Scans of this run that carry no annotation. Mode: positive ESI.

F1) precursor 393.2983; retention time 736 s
393.2946,100.0;
265.2701,18.4;
391.2042,13.2;
264.2651,12.4;
149.0266,9.9;
262.2534,8.4;
162.9181,7.7;
275.1267,7.5;
278.2213,7.4;
184.0739,7.2;
303.8303,7.2;
349.2000,7.2;
269.1317,6.5;
256.9557,6.4

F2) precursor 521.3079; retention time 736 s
521.3078,100.0;
225.0414,11.0;
299.0621,8.2;
321.1227,7.0;
281.1530,6.8;
419.2635,6.8;
149.0983,6.0;
239.0898,5.7;
123.1190,5.6;
478.4630,5.6;
155.1809,5.3;
169.1959,5.2;
511.1936,5.0;
140.9839,4.9

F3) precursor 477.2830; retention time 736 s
477.2832,100.0;
137.0061,16.0;
475.3882,15.6;
155.0168,14.0;
308.1060,13.4;
384.6694,12.9;
415.7796,12.9;
365.1602,12.0;
155.1074,11.1;
391.3278,11.1;
228.9771,10.2;
121.0108,10.0;
158.9866,10.0;
323.1794,9.8

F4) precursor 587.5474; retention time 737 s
587.5479,100.0;
153.0560,6.6;
277.2129,5.4;
179.1044,5.2;
268.8263,4.9;
97.0724,4.5;
529.4797,4.2;
95.0883,4.0;
205.0855,3.7;
283.0548,3.7;
519.1897,3.7;
265.1455,3.6;
263.1606,3.5;
137.0569,3.4

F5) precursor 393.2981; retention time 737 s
393.2993,100.0;
149.0247,28.5;
113.0618,21.5;
263.1607,19.9;
391.1713,19.9;
255.0556,18.4;
219.0979,16.8;
166.0730,16.0;
285.1736,15.2;
315.2871,15.2;
275.1662,14.8;
372.2002,14.8;
203.0333,14.5;
236.1347,14.5

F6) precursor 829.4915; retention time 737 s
184.0746,100.0;
829.4940,14.4;
125.0019,11.2;
166.0640,3.6;
827.6502,3.5;
98.9837,3.5;
86.0974,3.4;
258.1424,2.6;
264.8618,2.6;
91.0542,2.5;
224.0026,2.5;
411.2264,2.3;
184.0418,2.3;
386.1771,2.3

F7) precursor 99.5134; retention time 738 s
88.0052,100.0;
97.0106,91.6;
98.0071,45.2;
89.0030,26.9;
93.0033,21.4;
79.9984,19.4;
78.9993,12.2;
92.9798,7.3;
92.9519,4.4

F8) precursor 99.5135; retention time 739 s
97.0109,100.0;
98.0063,44.0;
89.0033,39.0;
88.0044,37.1;
79.0017,29.7;
79.9991,9.7;
94.9429,7.4;
89.0749,7.1;
88.0806,5.4;
91.0096,5.1;
80.9434,3.9

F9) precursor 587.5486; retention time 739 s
587.5492,100.0;
585.4736,3.6;
224.1070,3.5;
113.1312,3.4;
237.1105,3.2;
251.1208,2.8;
99.0485,2.8;
455.3069,2.7;
529.3195,2.7;
436.0060,2.6;
248.9143,2.5;
483.5887,2.5;
222.1219,2.4;
253.1044,2.4

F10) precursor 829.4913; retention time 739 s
184.0736,100.0;
829.4934,17.0;
125.0048,3.6;
185.0777,2.5;
827.5701,2.0;
255.9996,1.9;
264.2627,1.9;
95.0930,1.9;
742.4952,1.8;
86.0976,1.8;
251.1055,1.7;
827.0084,1.6;
562.0468,1.5;
510.2016,1.5

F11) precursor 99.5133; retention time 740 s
97.0101,100.0;
88.0068,44.4;
98.0068,32.7;
78.9997,31.2;
89.0027,9.8;
97.0963,2.1

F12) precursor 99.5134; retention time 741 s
97.0105,100.0;
88.0048,41.4;
89.0032,29.2;
79.9987,14.0;
98.0078,13.2;
79.0009,11.1;
84.0001,10.0;
93.0058,5.1;
94.8791,3.2

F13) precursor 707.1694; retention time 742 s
707.1693,100.0;
371.0992,8.3;
355.0707,4.6;
447.1204,4.6;
373.0930,4.6;
372.1016,4.3;
184.0730,4.2;
361.0310,3.6;
223.0686,3.4;
446.1230,3.3;
357.0675,3.2;
225.0458,3.2;
579.9799,3.2;
356.0719,2.8

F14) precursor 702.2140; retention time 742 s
371.1018,100.0;
355.0720,61.4;
225.0446,50.8;
223.0659,46.7;
184.0724,46.6;
285.0113,45.5;
299.0633,44.7;
445.1188,40.0;
281.0515,37.8;
359.0302,37.7;
297.0842,34.1;
429.0893,32.7;
372.1031,30.0;
266.9984,26.0

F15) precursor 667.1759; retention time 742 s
429.0894,100.0;
355.0671,62.8;
359.0298,45.0;
360.0294,43.9;
431.0862,29.7;
149.0453,29.1;
430.0921,28.0;
239.0934,24.1;
266.9974,19.5;
356.0709,18.2;
167.0565,16.9;
221.0896,16.9;
281.0513,16.7;
507.4169,15.6

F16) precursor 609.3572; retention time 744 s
609.3583,100.0;
607.3254,12.5;
123.0454,7.4;
163.0747,7.3;
85.1032,6.9;
179.0709,5.9;
227.0189,5.3;
161.0955,3.8;
310.3072,3.7;
376.0393,3.5;
607.5290,3.4;
506.3679,3.1;
607.5703,3.1;
271.1582,3.0

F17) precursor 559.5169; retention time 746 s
559.5167,100.0;
137.0564,2.9;
282.2859,2.6;
557.4654,2.2;
310.3088,1.9;
521.4536,1.4;
328.0053,1.3;
424.2673,1.3;
299.3191,1.2;
344.2639,1.1;
172.0884,1.1;
309.3175,1.1;
225.1210,1.0;
262.2233,1.0

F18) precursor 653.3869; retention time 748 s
653.3874,100.0;
184.0732,11.5;
651.3384,7.1;
171.0101,5.2;
425.1963,4.3;
182.9752,4.3;
137.0581,4.1;
142.9974,4.0;
337.2103,3.7;
581.2935,3.6;
651.4386,3.5;
199.0267,3.4;
237.1170,3.2;
185.0502,3.1

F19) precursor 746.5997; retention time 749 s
184.0748,100.0;
744.5944,23.3;
746.6041,17.1;
743.4514,8.6;
603.5440,7.5;
125.0018,6.3;
744.4396,6.0;
185.0726,4.9;
559.5095,4.7;
577.5291,4.1;
735.5745,3.2;
742.4562,3.0;
333.3188,2.8;
558.7990,2.8

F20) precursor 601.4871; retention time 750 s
601.4859,100.0;
179.0040,32.5;
194.9984,24.7;
229.0002,19.3;
214.9860,15.6;
213.0077,14.7;
197.0126,11.8;
165.9848,9.7;
196.9772,9.6;
180.9827,8.9;
267.0907,6.6;
210.9912,5.9;
301.0930,5.8;
182.9933,5.5

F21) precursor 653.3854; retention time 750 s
653.3876,100.0;
251.1293,4.3;
651.3508,4.2;
149.1006,3.5;
282.2815,3.4;
123.0412,3.3;
650.3530,3.2;
177.1267,3.2;
628.2108,3.1;
183.0617,2.9;
245.0789,2.8;
252.0673,2.8;
407.3049,2.7;
411.2256,2.7

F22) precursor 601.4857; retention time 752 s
601.4866,100.0;
213.0072,40.4;
179.0000,32.9;
194.9969,32.0;
164.9877,31.0;
180.9797,26.8;
229.0035,24.7;
210.9957,20.5;
197.0125,14.3;
230.0037,12.4;
195.9982,11.7;
247.0144,11.3;
196.9725,11.1;
199.0099,10.5

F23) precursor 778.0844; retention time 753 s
184.0739,100.0;
693.9907,31.2;
641.5800,15.1;
185.0748,9.8;
774.5684,8.6;
225.0430,8.3;
736.0431,8.1;
125.0000,7.2;
86.0980,6.4;
776.5442,6.0;
371.1012,5.7;
186.0766,5.3;
357.0667,5.0;
694.9802,4.7

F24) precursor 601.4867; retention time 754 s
601.4850,100.0;
179.0017,37.5;
194.9942,30.2;
197.0107,23.2;
164.9878,22.7;
229.0030,22.3;
213.0081,15.2;
214.9887,14.9;
196.9761,12.9;
180.9809,10.4;
267.0922,10.2;
199.9890,9.1;
195.9935,7.9;
230.0006,6.1

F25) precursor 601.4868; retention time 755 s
601.4897,100.0;
179.0031,50.7;
164.9861,32.9;
229.0025,31.8;
197.0118,30.0;
194.9958,28.6;
180.9840,23.9;
214.9859,21.5;
180.0022,19.1;
210.9913,18.8;
198.9903,18.6;
230.9996,17.8;
213.0105,15.5;
230.0052,13.2

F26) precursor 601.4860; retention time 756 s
601.4860,100.0;
178.9993,31.5;
197.0096,20.9;
213.0025,15.8;
194.9972,15.1;
164.9848,14.3;
229.0013,12.4;
196.9747,12.3;
198.0119,11.1;
210.9923,6.7;
214.9882,6.3;
180.0003,6.2;
180.9827,6.1;
182.9760,4.9

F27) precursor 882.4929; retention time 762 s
305.9813,100.0;
882.4925,50.4;
627.5258,49.8;
184.0734,20.9;
306.9809,17.1;
146.9815,14.6;
104.1090,13.5;
843.9818,11.2;
275.1982,10.4;
203.1802,9.9;
169.1098,9.5;
185.0787,9.0;
880.4710,8.0;
239.0873,7.5

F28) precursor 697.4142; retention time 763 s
697.4099,100.0;
264.2688,34.2;
520.5051,10.7;
682.5629,8.8;
184.0750,7.6;
265.2696,5.7;
694.4486,5.4;
375.1661,4.8;
271.1098,4.7;
503.5058,4.6;
353.1557,4.2;
457.2008,3.6;
193.7824,3.6;
369.1716,3.5

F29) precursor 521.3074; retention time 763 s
521.3055,100.0;
270.3114,7.4;
184.0720,6.6;
267.1224,6.3;
183.0632,5.1;
225.0630,4.6;
104.1127,4.5;
299.3637,4.5;
369.1520,4.3;
91.0668,3.4;
123.0817,3.4;
165.0764,3.4;
197.2361,3.4;
165.1077,3.4

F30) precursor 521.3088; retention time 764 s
521.3089,100.0;
149.0444,5.3;
111.0799,5.1;
225.0500,5.0;
519.2936,4.8;
518.4538,3.9;
251.2468,3.6;
292.1268,3.5;
293.1628,3.5;
189.1393,3.2;
519.3991,3.2;
333.1450,3.1;
120.0443,3.0;
277.1616,3.0

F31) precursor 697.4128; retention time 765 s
697.4145,100.0;
264.2686,35.0;
682.5674,8.9;
282.2798,8.7;
184.0732,7.5;
683.5751,7.2;
265.2702,6.4;
520.5056,5.9;
503.5181,4.5;
502.5051,4.2;
694.6332,3.4;
507.2877,3.3;
104.1089,3.3;
227.1338,3.2

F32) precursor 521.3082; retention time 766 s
521.3074,100.0;
519.2744,5.4;
298.3484,4.2;
237.1174,3.5;
353.1455,3.5;
459.3757,3.5;
154.1000,3.4;
96.0892,3.3;
281.0660,3.3;
180.0665,3.3;
123.0802,3.2;
227.0380,3.0;
409.7354,3.0;
307.1638,2.9

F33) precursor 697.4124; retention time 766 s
697.4141,100.0;
264.2712,7.3;
184.0735,5.1;
520.5022,3.8;
383.3287,3.4;
123.0436,3.2;
271.1511,3.1;
249.0556,3.0;
124.0906,2.9;
111.0464,2.9;
447.2471,2.9;
695.3803,2.9;
228.1652,2.8;
478.3381,2.7

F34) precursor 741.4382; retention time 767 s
741.4405,100.0;
184.0737,49.9;
597.4891,12.5;
737.5765,9.5;
185.0763,8.2;
359.0258,7.1;
599.5027,6.2;
225.0421,6.1;
598.4947,5.3;
301.0575,5.2;
463.2126,4.5;
224.9909,4.4;
125.0027,4.3;
341.1618,4.2

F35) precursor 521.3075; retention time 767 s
521.3082,100.0;
519.2451,6.6;
223.0695,3.8;
415.0401,3.8;
367.1978,3.5;
298.3453,3.4;
123.0393,3.3;
362.0047,2.9;
518.4661,2.9;
109.1026,2.7;
396.1297,2.7;
461.3159,2.5;
519.2902,2.5;
349.6564,2.4

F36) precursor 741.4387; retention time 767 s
741.4426,100.0;
184.0752,49.2;
185.0786,15.1;
299.0657,10.5;
597.4789,9.7;
125.0012,4.6;
598.5143,4.5;
187.0829,4.4;
313.2685,4.4;
737.1022,4.2;
281.0478,4.2;
301.1038,4.0;
737.5699,3.9;
253.0679,3.8

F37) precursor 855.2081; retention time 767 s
184.0745,100.0;
855.2026,48.1;
809.0032,20.5;
305.9785,17.8;
356.0667,17.3;
125.0005,12.1;
371.1029,11.4;
355.0750,10.6;
446.1216,10.3;
285.0137,9.3;
300.0578,8.6;
301.0601,8.4;
359.0248,8.2;
268.9816,8.1

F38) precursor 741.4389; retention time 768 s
741.4394,100.0;
184.0745,55.9;
597.4857,14.6;
185.0779,8.1;
225.0461,6.4;
133.1041,5.8;
299.0641,5.7;
263.1237,5.2;
167.0599,5.2;
423.2373,5.2;
271.1501,5.0;
739.3594,4.9;
149.0444,4.7;
434.3007,4.4

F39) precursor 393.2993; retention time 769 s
393.2949,100.0;
391.1801,17.9;
351.0327,15.0;
129.0917,14.5;
223.1005,13.6;
163.0735,12.7;
191.0700,12.4;
333.1825,11.8;
126.9693,11.0;
263.0093,11.0;
307.1830,11.0;
339.1248,10.7;
157.1219,10.4;
183.0430,10.4

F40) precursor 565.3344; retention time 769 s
565.3348,100.0;
282.2788,28.3;
310.3105,19.7;
311.3152,7.4;
327.3380,5.5;
283.2809,5.5;
281.2965,4.7;
563.2828,4.1;
309.3277,4.0;
123.0800,3.2;
299.3076,2.9;
563.3788,2.8;
342.6800,2.7;
184.0687,2.6

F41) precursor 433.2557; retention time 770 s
433.2561,100.0;
189.0036,18.5;
201.0240,16.5;
193.0000,14.8;
177.0015,14.0;
341.1718,12.8;
99.0841,11.8;
265.0705,11.8;
151.0224,11.3;
347.2509,11.3;
431.2654,11.3;
180.9890,11.1;
149.0104,10.8;
163.0755,10.8

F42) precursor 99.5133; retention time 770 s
97.0105,100.0;
88.0055,69.6;
98.0087,32.5;
89.0032,24.0;
78.9992,10.4;
79.9981,7.8;
83.9998,4.7;
93.0062,4.1;
94.0017,4.1;
93.0579,3.6;
97.0781,3.4;
84.9947,3.1;
93.9584,2.8

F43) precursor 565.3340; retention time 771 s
565.3351,100.0;
310.3101,34.0;
282.2787,20.5;
283.2852,9.7;
327.3342,8.2;
309.3264,5.9;
281.2939,4.7;
299.3074,4.3;
563.3768,2.6;
563.3017,2.4;
88.0772,2.4;
311.3098,2.3;
281.2662,2.2;
195.0970,2.1

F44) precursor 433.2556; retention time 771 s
433.2579,100.0;
184.0724,20.9;
163.0130,9.9;
174.9913,8.8;
140.9845,8.6;
267.0640,7.8;
157.0152,7.7;
393.2969,7.6;
152.9834,7.1;
431.3460,6.7;
153.0925,6.6;
361.1755,6.6;
204.0244,6.3;
193.9841,5.9

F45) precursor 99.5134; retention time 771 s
97.0106,100.0;
88.0054,73.9;
98.0084,64.6;
79.0006,34.1;
89.0013,26.8;
83.9973,10.6;
79.9986,5.6;
86.9443,3.1

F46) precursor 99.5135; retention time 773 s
97.0107,100.0;
88.0056,46.0;
98.0090,30.1;
89.0027,24.3;
79.0021,12.2;
79.9983,7.6;
82.0674,3.5;
91.9651,3.2;
91.0028,3.0;
84.9476,2.4;
92.9510,2.3;
89.0690,1.4

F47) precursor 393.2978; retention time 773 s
391.2026,100.0;
265.2714,55.2;
353.8382,55.2;
237.2239,54.0;
264.2639,54.0;
358.0462,52.9;
221.2073,48.3;
369.9761,48.3;
323.2561,43.7;
373.2367,43.7;
184.0727,42.5;
193.0874,41.4;
313.1686,41.4;
191.9038,37.9

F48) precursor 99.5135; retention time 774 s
97.0102,100.0;
88.0052,49.1;
98.0073,37.2;
89.0036,22.0;
79.0004,8.6;
84.9968,4.8;
96.9600,4.2;
93.0018,4.0;
85.9445,3.8

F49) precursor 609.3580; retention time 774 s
609.3573,100.0;
607.3267,6.9;
184.0737,5.4;
123.0835,4.1;
109.1043,3.4;
286.0056,2.9;
564.3896,2.8;
183.0720,2.5;
607.2691,2.4;
224.1417,2.2;
160.9760,2.1;
195.1762,2.1;
235.1401,2.1;
607.3933,2.0

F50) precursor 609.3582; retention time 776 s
609.3546,100.0;
607.3173,6.3;
123.0445,4.8;
101.0727,4.6;
359.1700,3.5;
177.1166,3.5;
299.0562,3.4;
155.0324,3.1;
170.0567,3.1;
292.1615,3.0;
563.3491,2.9;
447.2139,2.5;
447.8532,2.4;
606.5775,2.4

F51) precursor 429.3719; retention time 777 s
429.3743,100.0;
86.0980,56.2;
185.0126,50.2;
189.0068,43.5;
203.0201,42.7;
427.3037,42.7;
339.1801,42.3;
191.1067,41.6;
163.1118,34.1;
107.0850,30.3;
141.0014,30.3;
184.0730,27.7;
359.1912,27.7;
165.0935,27.3

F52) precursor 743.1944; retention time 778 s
299.0606,100.0;
741.4382,67.9;
184.0740,49.9;
149.0456,40.0;
281.0527,32.5;
359.0275,31.8;
225.0434,29.6;
503.1059,27.6;
300.0641,26.7;
239.0965,24.4;
504.1133,20.5;
285.0124,18.6;
429.0912,16.7;
266.9981,15.5

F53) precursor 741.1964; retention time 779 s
299.0627,100.0;
149.0460,60.4;
281.0504,52.8;
184.0748,51.6;
503.1076,46.8;
300.0638,38.4;
429.0926,38.3;
239.0961,35.5;
225.0467,31.9;
359.0322,31.4;
355.0686,28.2;
415.0354,25.7;
344.9785,24.4;
147.0695,22.7

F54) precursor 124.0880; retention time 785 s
124.0879,100.0;
116.9729,21.7;
115.9648,11.2;
83.0638,1.6;
102.9550,1.5;
108.0648,1.3;
105.9560,1.2;
98.9603,1.1;
84.9477,0.8;
97.9561,0.8;
101.9228,0.7;
102.0584,0.6

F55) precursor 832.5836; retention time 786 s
184.0745,100.0;
832.5820,50.8;
829.5013,36.2;
649.5140,22.7;
146.9816,18.4;
830.4995,15.7;
341.3017,11.4;
651.5397,11.4;
86.0978,7.7;
830.6304,5.6;
478.3484,5.4;
526.3264,4.9;
533.7956,4.7;
97.0639,4.6

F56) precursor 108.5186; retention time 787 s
97.0102,100.0;
98.0141,64.3;
91.0080,34.5;
89.0037,25.0;
88.0020,24.4;
106.0153,23.2;
96.0178,22.6;
87.0074,19.6;
79.0003,19.0;
98.9612,13.1

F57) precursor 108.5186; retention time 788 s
98.0161,100.0;
97.0111,72.9;
88.0050,51.5;
106.0154,21.5;
87.0061,18.0;
78.9978,15.5;
79.9975,15.5;
100.0103,12.4;
96.9489,9.0;
97.0390,5.2

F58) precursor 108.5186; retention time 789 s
98.0145,100.0;
106.0161,44.6;
97.0092,43.9;
88.0066,34.4;
89.0148,24.0;
80.9406,19.3;
100.0127,13.5;
87.0043,12.2;
106.9560,10.8;
76.9423,5.7;
96.9217,3.7

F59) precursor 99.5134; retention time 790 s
97.0111,100.0;
88.0054,85.4;
98.0084,58.3;
78.9999,21.0;
89.0021,21.0;
83.9984,7.5;
79.9973,5.4;
80.9945,2.8;
83.0869,2.4;
82.0633,2.0;
86.9396,1.6;
89.0273,1.2

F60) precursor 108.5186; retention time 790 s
88.0067,100.0;
98.0139,66.1;
106.0162,25.6;
107.0163,16.5;
97.0108,12.8;
87.0089,10.3;
102.9555,9.1;
83.9985,6.8;
89.0083,5.4

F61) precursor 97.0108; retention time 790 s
97.0102,100.0;
88.0056,72.1;
78.9990,11.1

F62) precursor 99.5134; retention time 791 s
97.0107,100.0;
88.0053,90.0;
98.0085,60.7;
89.0038,31.4;
79.0004,25.5;
79.9982,21.0;
84.9461,6.9;
84.9938,5.2;
94.0006,2.9

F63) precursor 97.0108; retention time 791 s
97.0109,100.0;
79.0022,11.7;
88.0083,11.5;
84.9942,7.6

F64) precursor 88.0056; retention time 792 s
88.0045,100.0;
84.0050,51.3;
86.2818,15.9

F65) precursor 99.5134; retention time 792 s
97.0108,100.0;
88.0051,60.8;
98.0088,55.1;
89.0033,20.0;
78.9993,19.2;
79.9976,8.5;
83.9969,8.4;
84.9961,5.9;
92.9488,3.5;
91.0116,2.8;
92.9918,2.6;
97.8980,2.6;
80.0430,2.0;
93.1020,1.7

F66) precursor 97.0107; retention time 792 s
97.0112,100.0;
88.0057,27.5;
84.9486,6.0;
87.9902,4.8;
89.0026,4.8;
94.0120,4.2;
83.9992,3.5;
90.0074,2.4

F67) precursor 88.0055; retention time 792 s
88.0045,100.0;
84.0025,59.2;
74.9934,40.8;
76.5086,28.5;
77.5000,27.7;
85.5086,23.8

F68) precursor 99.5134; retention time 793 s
97.0109,100.0;
88.0054,47.6;
98.0080,44.2;
79.0007,21.1;
89.0025,18.7;
83.9981,2.6;
93.0024,2.6;
79.9968,2.3;
90.0000,1.8;
84.9494,1.6;
94.0010,1.3;
78.9804,1.2

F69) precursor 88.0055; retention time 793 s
88.0059,100.0;
76.0100,27.9;
85.0086,26.2

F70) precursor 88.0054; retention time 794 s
80.9323,100.0;
85.0084,76.4;
88.0049,54.2;
74.9877,41.7

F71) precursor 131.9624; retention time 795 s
121.9672,100.0;
131.9634,36.3;
88.0054,31.9;
116.9739,21.0;
97.0109,19.3;
98.0109,12.7;
109.0199,12.0;
120.9659,11.7;
111.0224,11.2;
103.9573,9.9;
79.0009,7.7;
107.0147,7.1;
99.9268,6.1;
118.9688,5.6

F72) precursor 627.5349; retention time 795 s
627.5339,100.0;
341.3055,26.2;
81.0731,11.7;
131.0845,9.9;
85.1010,7.1;
105.0715,6.7;
342.3050,6.7;
97.1040,6.6;
566.1398,6.2;
556.0922,4.9;
203.1793,4.8;
80.0639,4.5;
207.8671,4.3;
335.2969,4.3

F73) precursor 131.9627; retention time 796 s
121.9673,100.0;
97.0105,23.3;
131.9639,19.7;
103.9559,13.8;
78.9994,13.2;
116.9712,12.6;
88.0055,10.2;
107.9472,7.4;
109.0193,6.4;
98.0061,6.1;
85.9468,5.5;
110.0206,4.2;
79.9976,4.0;
80.9314,3.7

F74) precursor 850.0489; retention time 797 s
808.0035,100.0;
809.0022,20.8;
850.0567,17.3;
184.0747,13.7;
451.9492,10.2;
543.9736,9.7;
165.9427,9.0;
676.9891,8.6;
182.9694,8.0;
760.5840,7.8;
504.3454,7.3;
320.9222,7.1;
628.5496,7.1;
202.1719,6.8

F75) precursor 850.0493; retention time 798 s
807.9993,100.0;
184.0734,37.5;
850.0493,23.6;
808.9967,17.5;
403.8562,13.4;
391.9304,12.2;
243.9467,10.7;
502.3189,10.7;
144.9781,10.5;
629.5566,10.5;
246.0713,10.2;
555.9974,10.2;
265.0289,10.0;
587.5995,10.0

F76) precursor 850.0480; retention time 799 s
808.0005,100.0;
850.0596,14.0;
809.0058,10.4;
184.0815,8.7;
675.9753,8.2;
411.9373,7.5;
543.9654,6.4;
810.0051,6.4;
808.2974,6.3;
125.0298,6.2;
627.5339,6.1;
620.8923,5.8;
723.5234,5.8;
287.2502,5.4

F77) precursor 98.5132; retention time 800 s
97.0107,100.0;
87.0042,52.1;
96.0107,45.2;
88.0053,34.2;
78.0011,16.3;
82.9984,6.7;
77.0042,4.7;
79.0010,3.4;
92.9997,3.1;
85.9479,3.1;
95.0310,2.9;
95.8873,2.9;
90.9446,2.8;
95.0680,2.7

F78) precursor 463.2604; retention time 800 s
335.0073,100.0;
316.9909,91.9;
154.9425,77.2;
298.9817,76.3;
95.0873,72.5;
136.9315,59.2;
336.0155,35.5;
190.9645,34.1;
341.2949,33.6;
262.9600,31.3;
189.1330,30.8;
422.3973,30.8;
163.1520,25.1;
416.8778,24.6

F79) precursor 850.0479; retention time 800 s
808.0018,100.0;
850.0463,14.8;
809.0130,13.5;
675.9802,12.6;
657.1119,10.3;
184.0729,10.2;
482.7487,8.2;
767.6435,7.3;
349.9813,7.0;
397.1637,6.9;
760.6155,6.9;
695.9805,6.7;
723.8679,6.4;
243.9421,6.3

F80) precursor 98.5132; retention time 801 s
97.0107,100.0;
87.0047,72.6;
96.0096,60.4;
88.0041,54.1;
78.0003,35.7;
86.0060,21.1;
79.0011,15.4;
95.0137,10.0;
82.9954,9.3;
88.0256,7.8;
91.0039,7.6;
82.0023,3.0

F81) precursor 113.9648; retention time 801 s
113.9645,100.0;
90.9489,31.6;
91.0020,25.8;
102.0110,24.4;
100.0060,22.1;
108.0107,13.7;
99.0079,11.9;
100.9451,8.9;
89.9997,7.4;
101.0062,7.3;
82.9952,6.6;
98.0075,6.4;
92.9988,6.2;
92.0025,5.1

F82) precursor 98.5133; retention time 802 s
87.0055,100.0;
96.0104,69.9;
97.0111,31.9;
88.0051,17.4;
88.0232,8.2;
86.0088,7.4;
78.0012,6.6;
79.0017,6.6;
89.0054,6.4;
87.0554,2.9;
90.9474,2.8;
95.0111,2.8;
89.9641,2.1;
92.9538,1.8

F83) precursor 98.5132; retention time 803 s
87.0050,100.0;
96.0109,76.9;
97.0106,28.1;
88.0055,27.1;
78.0000,17.7;
78.9995,4.3;
96.9915,4.0;
81.9397,2.1;
93.9596,2.0;
77.0027,1.9;
81.9612,1.9;
84.9501,1.9;
88.9531,1.8;
83.9978,1.6

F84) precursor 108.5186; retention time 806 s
87.0049,100.0;
96.0109,55.3;
77.9996,34.9;
86.0078,14.1;
95.0121,12.2;
82.9980,9.1;
105.0163,6.0;
77.0031,5.9;
81.9384,3.8;
98.0146,3.6;
104.0183,2.9;
99.9501,2.7;
99.0107,2.0;
103.0204,2.0

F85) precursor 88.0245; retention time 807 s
77.9994,100.0;
86.0076,81.9;
81.9992,16.9;
85.0086,14.6;
76.9997,7.3;
76.0016,6.9;
85.9289,6.9;
81.9337,6.2

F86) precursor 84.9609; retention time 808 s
84.9609,100.0

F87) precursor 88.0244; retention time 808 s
78.0012,100.0;
86.0090,55.3;
77.0027,23.1;
79.0221,13.4;
85.0072,11.3;
88.0233,10.8;
86.0958,8.2

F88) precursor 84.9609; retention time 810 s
84.9607,100.0;
78.5130,11.9;
81.0010,8.3

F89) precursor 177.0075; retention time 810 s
131.0014,100.0;
149.0152,46.0;
162.9749,41.2;
167.0227,36.0;
177.0072,28.5;
84.9617,26.0;
141.9923,17.1;
112.9941,16.7;
131.9397,13.8;
135.9285,13.8;
148.0872,13.1;
113.9640,11.3;
153.9382,11.0;
163.9450,10.6

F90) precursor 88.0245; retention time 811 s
86.0073,100.0;
78.0002,47.9;
77.0009,18.0;
85.0085,10.0;
81.9430,6.9;
82.9995,6.7

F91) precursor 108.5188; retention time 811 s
87.0054,100.0;
96.0105,40.4;
86.0070,22.6;
77.9991,20.5;
95.0137,12.1;
77.0029,6.1;
82.9965,4.9;
90.9507,3.6;
99.9472,3.2;
98.0151,3.0;
86.0417,2.3;
84.0178,2.3;
85.0142,2.1;
99.9850,2.0

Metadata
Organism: Mus musculus
MS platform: maXis 4G
Study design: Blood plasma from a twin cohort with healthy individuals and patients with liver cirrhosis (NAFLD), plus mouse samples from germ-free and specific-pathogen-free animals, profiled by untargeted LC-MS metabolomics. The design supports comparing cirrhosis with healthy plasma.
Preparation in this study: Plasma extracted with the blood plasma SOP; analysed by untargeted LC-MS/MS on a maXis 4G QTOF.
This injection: group: specific-pathogen-free mouse
Title: Nobel twin study blood plasma
MassIVE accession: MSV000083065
